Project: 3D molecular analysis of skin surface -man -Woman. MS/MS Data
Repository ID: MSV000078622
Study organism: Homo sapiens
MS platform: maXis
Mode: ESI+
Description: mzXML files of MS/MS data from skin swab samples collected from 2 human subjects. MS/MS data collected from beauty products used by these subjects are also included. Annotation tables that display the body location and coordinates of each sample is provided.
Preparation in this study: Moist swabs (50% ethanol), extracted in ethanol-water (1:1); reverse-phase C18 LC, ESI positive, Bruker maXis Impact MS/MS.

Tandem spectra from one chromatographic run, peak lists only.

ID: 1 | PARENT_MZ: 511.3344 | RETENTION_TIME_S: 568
Ion m/z   abundance
-------------------
105.067   17.9
142.939   100.0
183.042   15.6
221.973   13.7
224.166   14.1
240.909   16.9
306.917   18.5
508.332   22.4
509.214   14.4
509.245   22.0

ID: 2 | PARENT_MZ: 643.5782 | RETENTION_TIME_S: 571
Ion m/z   abundance
-------------------
158.963   57.5
226.951   59.8
320.872   38.6
428.673   38.6
640.441   100.0
640.497   64.6
640.990   76.4
641.490   47.2
641.669   48.0
642.048   41.7

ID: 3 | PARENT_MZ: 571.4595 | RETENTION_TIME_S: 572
Ion m/z   abundance
-------------------
107.970   23.5
238.789   18.4
270.974   21.4
287.147   20.9
305.163   25.2
345.160   20.1
364.969   18.8
432.925   44.4
539.814   22.2
569.315   100.0

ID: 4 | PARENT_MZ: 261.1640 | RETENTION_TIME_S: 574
Ion m/z   abundance
-------------------
160.910   16.5
185.115   50.5
210.882   54.4
258.871   37.9
259.082   100.0
259.120   51.5
259.172   47.6
259.275   12.6

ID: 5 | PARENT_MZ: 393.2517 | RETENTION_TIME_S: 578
Ion m/z   abundance
-------------------
158.961   69.2
226.950   80.8
256.965   80.8
270.984   67.3
321.147   67.3
324.049   69.2
353.337   100.0
366.271   61.5
391.181   92.3
391.291   71.2

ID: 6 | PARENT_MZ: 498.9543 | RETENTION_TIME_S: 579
Ion m/z   abundance
-------------------
158.970   7.3
226.953   100.0
227.260   8.5
331.111   7.8
362.926   24.5
366.922   10.9
458.188   8.0
460.238   8.0
496.801   9.0
497.286   7.7

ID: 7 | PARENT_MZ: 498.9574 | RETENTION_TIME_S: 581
Ion m/z   abundance
-------------------
158.968   21.4
167.219   14.4
226.951   100.0
244.844   13.7
294.943   23.3
333.126   15.3
362.930   78.9
363.918   15.0
430.915   71.9
432.922   14.4

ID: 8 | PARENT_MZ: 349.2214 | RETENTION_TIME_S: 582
Ion m/z   abundance
-------------------
119.057   94.0
160.137   90.0
197.977   98.0
211.997   82.0
270.016   46.0
296.347   78.0
314.285   42.0
329.011   74.0
347.086   100.0
347.176   82.0

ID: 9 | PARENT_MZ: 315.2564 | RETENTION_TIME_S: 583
Ion m/z   abundance
-------------------
177.062   55.9
185.118   64.7
218.012   39.7
227.953   72.1
228.040   100.0
269.091   69.1
277.243   52.9
289.911   73.5
304.325   44.1
313.208   61.8

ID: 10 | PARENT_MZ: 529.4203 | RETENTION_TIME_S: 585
Ion m/z   abundance
-------------------
158.966   40.2
216.921   39.3
226.952   100.0
256.968   35.9
294.943   35.9
463.180   35.9
526.417   47.0
526.856   41.0
527.300   55.6
527.751   51.3

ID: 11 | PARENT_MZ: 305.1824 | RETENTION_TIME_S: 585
Ion m/z   abundance
-------------------
130.087   68.2
133.102   65.1
182.218   7.6
217.114   65.1
253.712   78.8
264.156   71.2
303.103   86.4
303.133   100.0

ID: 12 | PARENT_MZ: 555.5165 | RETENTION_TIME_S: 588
Ion m/z   abundance
-------------------
129.986   73.6
135.003   92.5
270.971   94.3
344.270   69.8
420.883   66.0
489.248   92.5
531.360   77.4
552.273   92.5
552.367   100.0
553.449   77.4

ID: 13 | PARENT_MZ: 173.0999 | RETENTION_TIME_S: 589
Ion m/z   abundance
-------------------
101.960   93.5
116.140   71.8
118.054   100.0
135.841   67.4
150.983   82.6
155.945   58.7
160.104   54.4

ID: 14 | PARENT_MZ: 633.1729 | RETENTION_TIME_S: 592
Ion m/z   abundance
-------------------
167.937   17.5
226.950   85.0
294.942   28.3
362.926   100.0
430.917   37.8
431.916   20.3
435.221   16.4
498.908   25.9
589.762   17.8
631.113   67.5

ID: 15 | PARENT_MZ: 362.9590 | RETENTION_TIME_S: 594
Ion m/z   abundance
-------------------
90.976    5.6
126.052   10.2
158.965   14.7
226.952   100.0
227.954   5.6
296.097   6.4
360.189   8.3
361.108   7.0
361.144   26.4
361.230   5.7

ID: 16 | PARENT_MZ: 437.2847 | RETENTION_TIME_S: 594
Ion m/z   abundance
-------------------
163.000   96.2
184.891   100.0
185.894   84.6
200.043   92.3
216.924   76.9
242.927   75.0
300.986   73.1
371.178   80.8
373.224   94.2
435.290   90.4

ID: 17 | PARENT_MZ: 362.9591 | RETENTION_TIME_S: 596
Ion m/z   abundance
-------------------
104.068   10.2
158.965   14.7
184.891   8.9
219.086   10.6
226.953   100.0
227.957   8.3
294.934   18.7
347.174   11.5
360.177   9.8
361.142   9.4

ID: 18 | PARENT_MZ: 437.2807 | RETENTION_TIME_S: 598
Ion m/z   abundance
-------------------
158.962   62.7
165.016   57.4
184.899   69.4
242.004   61.4
319.065   61.4
370.185   54.7
371.165   52.0
435.179   58.7
435.226   100.0
435.365   53.4

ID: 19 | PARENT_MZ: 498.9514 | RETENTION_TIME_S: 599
Ion m/z   abundance
-------------------
158.967   16.1
174.149   9.6
189.005   8.2
196.089   9.8
217.109   8.2
226.953   100.0
294.939   13.0
362.927   24.2
430.906   8.2
497.322   8.4

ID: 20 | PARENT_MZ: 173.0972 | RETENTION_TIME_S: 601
Ion m/z   abundance
-------------------
107.967   100.0
109.329   10.9
145.086   73.9

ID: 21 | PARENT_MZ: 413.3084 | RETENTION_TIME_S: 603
Ion m/z   abundance
-------------------
105.069   100.0
129.059   89.8
290.041   83.7
301.141   89.8
343.131   100.0
349.180   83.7
372.164   85.7
375.163   85.7
392.178   93.9
411.306   85.7

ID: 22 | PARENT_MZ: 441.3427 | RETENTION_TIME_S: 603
Ion m/z   abundance
-------------------
235.199   45.8
262.091   51.8
334.189   44.6
371.169   49.4
375.171   45.8
380.167   51.8
401.258   72.3
401.310   49.4
439.486   48.2
441.342   100.0

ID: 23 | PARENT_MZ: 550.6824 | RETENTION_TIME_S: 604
Ion m/z   abundance
-------------------
137.131   76.3
226.949   98.2
240.070   81.8
296.329   81.8
318.334   85.4
379.256   78.2
451.387   81.8
533.312   78.2
537.991   100.0
548.370   92.7

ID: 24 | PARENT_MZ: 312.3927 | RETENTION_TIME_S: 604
Ion m/z   abundance
-------------------
134.820   92.9
158.968   100.0

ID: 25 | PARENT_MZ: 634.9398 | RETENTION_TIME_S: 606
Ion m/z   abundance
-------------------
226.951   100.0
259.915   13.6
314.921   13.6
362.926   40.8
362.970   13.9
430.913   82.5
567.156   13.9
601.431   13.9
611.023   14.2
633.105   17.2

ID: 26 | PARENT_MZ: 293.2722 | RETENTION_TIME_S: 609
Ion m/z   abundance
-------------------
140.095   6.3
140.113   12.4
142.130   15.6
158.127   6.4
158.975   15.6
160.142   100.0
161.146   6.8
226.964   15.6
227.056   7.2
273.227   10.3
